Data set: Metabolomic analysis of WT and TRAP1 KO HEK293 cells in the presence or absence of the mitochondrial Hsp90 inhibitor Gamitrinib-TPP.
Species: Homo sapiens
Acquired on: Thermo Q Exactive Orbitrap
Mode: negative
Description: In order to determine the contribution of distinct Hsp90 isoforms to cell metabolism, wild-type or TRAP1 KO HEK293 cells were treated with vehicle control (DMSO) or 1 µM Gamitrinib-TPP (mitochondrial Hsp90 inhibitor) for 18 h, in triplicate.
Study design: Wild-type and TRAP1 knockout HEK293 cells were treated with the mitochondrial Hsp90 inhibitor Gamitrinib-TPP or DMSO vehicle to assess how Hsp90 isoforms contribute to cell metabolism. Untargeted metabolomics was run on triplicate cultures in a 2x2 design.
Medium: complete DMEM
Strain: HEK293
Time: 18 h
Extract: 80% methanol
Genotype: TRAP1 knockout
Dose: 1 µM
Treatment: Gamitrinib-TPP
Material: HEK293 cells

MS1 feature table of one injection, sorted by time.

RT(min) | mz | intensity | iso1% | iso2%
0.29 | 155.010 | 3.5e4 | - | -
0.31 | 246.057 | 2.4e4 | - | -
0.35 | 147.030 | 2.8e4 | - | -
0.35 | 136.008 | 2.6e4 | - | -
0.37 | 112.004 | 2.0e5 | - | -
0.37 | 128.031 | 3.9e4 | - | -
0.51 | 124.004 | 1.2e5 | - | -
0.53 | 147.031 | 2.9e4 | - | -
0.55 | 155.010 | 3.5e4 | - | -
0.55 | 158.871 | 2.4e4 | - | -
0.71 | 147.031 | 2.6e4 | - | -
0.73 | 156.912 | 2.9e4 | - | -
0.75 | 155.010 | 3.2e4 | - | -
0.75 | 130.042 | 2.6e4 | - | -
0.75 | 107.036 | 2.5e4 | - | -
0.82 | 141.022 | 3.0e4 | - | -
0.91 | 141.012 | 3.7e4 | - | -
0.97 | 120.057 | 2.9e4 | - | -
0.97 | 150.042 | 2.3e4 | - | -
1.02 | 149.061 | 3.0e4 | - | -
1.04 | 155.010 | 2.9e4 | - | -
1.17 | 141.023 | 3.8e4 | - | -
1.17 | 155.010 | 2.9e4 | - | -
1.22 | 128.026 | 2.4e4 | - | -
1.24 | 150.056 | 2.4e4 | - | -
1.35 | 155.010 | 3.4e4 | - | -
1.38 | 128.031 | 3.3e4 | - | -
1.38 | 128.031 | 3.2e4 | - | -
1.40 | 127.999 | 3.2e4 | - | -
1.42 | 149.061 | 2.7e4 | - | -
1.46 | 198.976 | 2.4e4 | - | -
1.51 | 141.024 | 2.9e4 | - | -
1.53 | 155.010 | 3.0e4 | - | -
1.58 | 141.012 | 4.3e4 | - | -
1.58 | 127.999 | 2.9e4 | - | -
1.78 | 127.999 | 2.4e4 | - | -
1.80 | 137.011 | 2.3e4 | - | -
1.82 | 155.010 | 3.5e4 | - | -
1.82 | 238.911 | 2.5e4 | - | -
1.89 | 194.906 | 9.4e4 | - | -
1.95 | 166.026 | 2.5e4 | - | -
1.98 | 160.027 | 3.1e4 | - | -
1.98 | 127.999 | 2.8e4 | - | -
1.98 | 747.528 | 2.5e4 | - | -
2.00 | 309.174 | 2.6e4 | - | -
2.02 | 403.307 | 1.8e5 | 27 | -
2.02 | 232.925 | 1.5e5 | - | -
2.02 | 250.145 | 4.3e4 | - | -
2.02 | 400.307 | 4.1e4 | - | -
2.02 | 130.041 | 2.9e4 | - | -
2.02 | 866.609 | 2.5e4 | - | -
2.02 | 445.354 | 2.5e4 | - | -
2.02 | 150.042 | 2.4e4 | - | -
2.04 | 365.247 | 1.4e5 | 21 | 32
2.04 | 375.275 | 8.1e4 | - | -
2.04 | 655.558 | 5.3e4 | 51 | -
2.04 | 844.625 | 3.7e4 | - | -
2.04 | 313.079 | 3.5e4 | - | -
2.04 | 451.171 | 2.8e4 | - | -
2.04 | 294.982 | 2.5e4 | - | -
2.04 | 817.593 | 2.4e4 | - | -
2.04 | 491.359 | 2.4e4 | - | -
2.06 | 818.606 | 6.7e4 | 53 | -
2.06 | 790.575 | 5.2e4 | 44 | -
2.06 | 367.213 | 3.9e4 | - | -
2.06 | 885.570 | 3.3e4 | - | -
2.06 | 155.010 | 3.0e4 | - | -
2.08 | 235.134 | 1.6e5 | - | -
2.08 | 544.267 | 5.2e4 | - | -
2.08 | 283.111 | 5.1e4 | - | -
2.08 | 459.203 | 4.0e4 | - | -
2.08 | 840.595 | 3.2e4 | - | -
2.08 | 842.609 | 2.8e4 | - | -
2.10 | 449.174 | 9.0e4 | 31 | -
2.10 | 816.590 | 5.0e4 | - | -
2.10 | 445.200 | 5.0e4 | - | -
2.10 | 282.252 | 3.9e4 | - | -
2.10 | 211.134 | 3.0e4 | - | -
2.12 | 239.060 | 1.1e5 | - | -
2.12 | 249.153 | 8.6e4 | - | -
2.12 | 311.296 | 2.6e4 | - | -
2.12 | 303.233 | 2.4e4 | - | -
2.14 | 379.252 | 2.6e4 | - | -
2.16 | 351.221 | 3.0e4 | - | -
2.16 | 127.999 | 2.7e4 | - | -
2.19 | 281.249 | 1.7e5 | - | -
2.19 | 253.218 | 1.4e5 | 18 | 13
2.19 | 279.233 | 6.2e4 | - | -
2.19 | 353.049 | 4.1e4 | - | -
2.21 | 239.129 | 5.5e4 | - | -
2.21 | 249.186 | 4.8e4 | - | -
2.23 | 227.202 | 3.1e5 | 14 | -
2.23 | 269.212 | 1.1e5 | 19 | -
2.23 | 297.244 | 7.8e4 | 23 | -
2.25 | 277.181 | 1.2e5 | 19 | -
2.25 | 213.186 | 9.4e4 | - | -
2.25 | 165.041 | 7.8e4 | - | -
2.25 | 225.186 | 4.8e4 | - | -
2.25 | 299.259 | 3.4e4 | - | -
2.25 | 223.171 | 3.3e4 | - | -
2.25 | 235.170 | 2.6e4 | - | -
2.25 | 83.050 | 2.4e4 | - | -
2.27 | 225.062 | 3.5e4 | - | -
2.27 | 149.061 | 2.9e4 | - | -
2.27 | 173.025 | 2.8e4 | - | -
2.27 | 225.125 | 2.4e4 | - | -
2.29 | 888.456 | 3.3e4 | - | -
2.32 | 277.166 | 5.6e4 | - | -
2.32 | 828.415 | 5.2e4 | 59 | -
2.32 | 147.031 | 4.7e4 | - | -
2.32 | 149.047 | 4.5e4 | - | -
2.32 | 137.011 | 3.4e4 | - | -
2.32 | 130.041 | 3.0e4 | - | -
2.32 | 299.202 | 2.5e4 | - | -
2.32 | 197.155 | 2.4e4 | - | -
2.34 | 91.030 | 1.1e5 | - | -
2.34 | 293.176 | 9.3e4 | 24 | -
2.34 | 229.145 | 4.3e4 | - | -
2.34 | 339.145 | 3.2e4 | - | -
2.34 | 155.010 | 2.8e4 | - | -
2.34 | 127.998 | 2.6e4 | - | -
2.34 | 144.020 | 2.5e4 | - | -
2.34 | 128.026 | 2.4e4 | - | -
2.36 | 271.228 | 6.7e4 | - | -
2.36 | 195.139 | 3.9e4 | - | -
2.38 | 185.155 | 1.7e5 | 13 | -
2.38 | 193.091 | 5.2e4 | - | -
2.38 | 199.077 | 4.4e4 | - | -
2.40 | 289.185 | 7.0e4 | - | -
2.40 | 128.040 | 2.8e4 | - | -
2.42 | 367.065 | 7.5e4 | 23 | -
2.42 | 215.165 | 2.8e4 | - | -
2.45 | 162.983 | 3.1e4 | - | -
2.45 | 149.061 | 2.4e4 | - | -
2.47 | 255.010 | 6.2e4 | - | -
2.56 | 136.027 | 3.6e4 | - | -
2.56 | 169.124 | 3.3e4 | - | -
2.58 | 91.030 | 1.0e5 | - | -
2.60 | 160.936 | 5.8e4 | - | -
2.60 | 127.999 | 2.8e4 | - | -
2.65 | 135.045 | 1.0e5 | - | -
2.65 | 150.056 | 2.4e4 | - | -
2.65 | 164.984 | 2.3e4 | - | -
2.67 | 144.046 | 3.7e4 | - | -
2.67 | 199.134 | 2.9e4 | - | -
2.69 | 305.161 | 3.1e4 | - | -
2.71 | 155.108 | 4.5e4 | - | -
2.71 | 270.117 | 2.6e4 | - | -
2.78 | 187.007 | 2.6e5 | 10 | -
2.78 | 297.135 | 5.7e4 | - | -
2.78 | 201.113 | 5.6e4 | - | -
2.78 | 357.156 | 5.1e4 | - | -
2.78 | 127.999 | 2.6e4 | - | -
2.87 | 155.010 | 3.1e4 | - | -
2.87 | 291.145 | 2.7e4 | - | -
2.89 | 141.023 | 4.5e4 | - | -
2.89 | 498.290 | 3.9e4 | - | -
2.94 | 221.118 | 1.3e5 | 15 | -
2.94 | 130.041 | 2.4e4 | - | -
2.96 | 239.033 | 1.2e5 | - | -
2.96 | 214.989 | 2.7e4 | - | -
2.98 | 351.034 | 4.0e4 | - | -
3.00 | 130.041 | 2.6e4 | - | -
3.03 | 128.032 | 2.5e4 | - | -
3.07 | 277.156 | 3.8e4 | - | -
3.07 | 247.119 | 3.8e4 | - | -
3.07 | 198.976 | 2.5e4 | - | -
3.12 | 242.176 | 2.8e5 | - | -
3.12 | 241.073 | 2.3e5 | 11 | -
3.12 | 188.039 | 1.3e5 | 16 | -
3.12 | 201.150 | 3.9e4 | - | -
3.12 | 216.124 | 2.7e4 | - | -
3.12 | 265.131 | 2.3e4 | - | -
3.14 | 243.172 | 6.1e4 | - | -
3.14 | 183.103 | 5.6e4 | - | -
3.14 | 185.028 | 5.3e4 | - | -
3.14 | 235.120 | 5.1e4 | - | -
3.14 | 183.066 | 4.3e4 | - | -
3.14 | 173.118 | 3.8e4 | - | -
3.14 | 141.997 | 2.5e4 | - | -
3.16 | 172.991 | 2.2e5 | - | -
3.16 | 267.073 | 6.4e4 | - | -
3.16 | 448.307 | 4.5e4 | - | -
3.16 | 213.964 | 4.3e4 | - | -
3.16 | 228.161 | 3.4e4 | - | -
3.18 | 174.986 | 1.6e5 | - | -
3.18 | 170.944 | 1.1e5 | - | -
3.18 | 152.978 | 7.9e4 | - | -
3.18 | 101.981 | 6.5e4 | - | -
3.18 | 219.010 | 4.0e4 | - | -
3.18 | 180.973 | 3.7e4 | - | -
3.18 | 101.002 | 3.7e4 | - | -
3.18 | 172.941 | 3.5e4 | - | -
3.20 | 252.981 | 5.9e4 | - | -
3.20 | 141.011 | 5.7e4 | - | -
3.20 | 131.060 | 3.9e4 | - | -
3.20 | 141.024 | 3.8e4 | - | -
3.20 | 233.041 | 3.7e4 | - | -
3.20 | 117.031 | 2.3e4 | - | -
3.23 | 113.019 | 5.5e4 | - | -
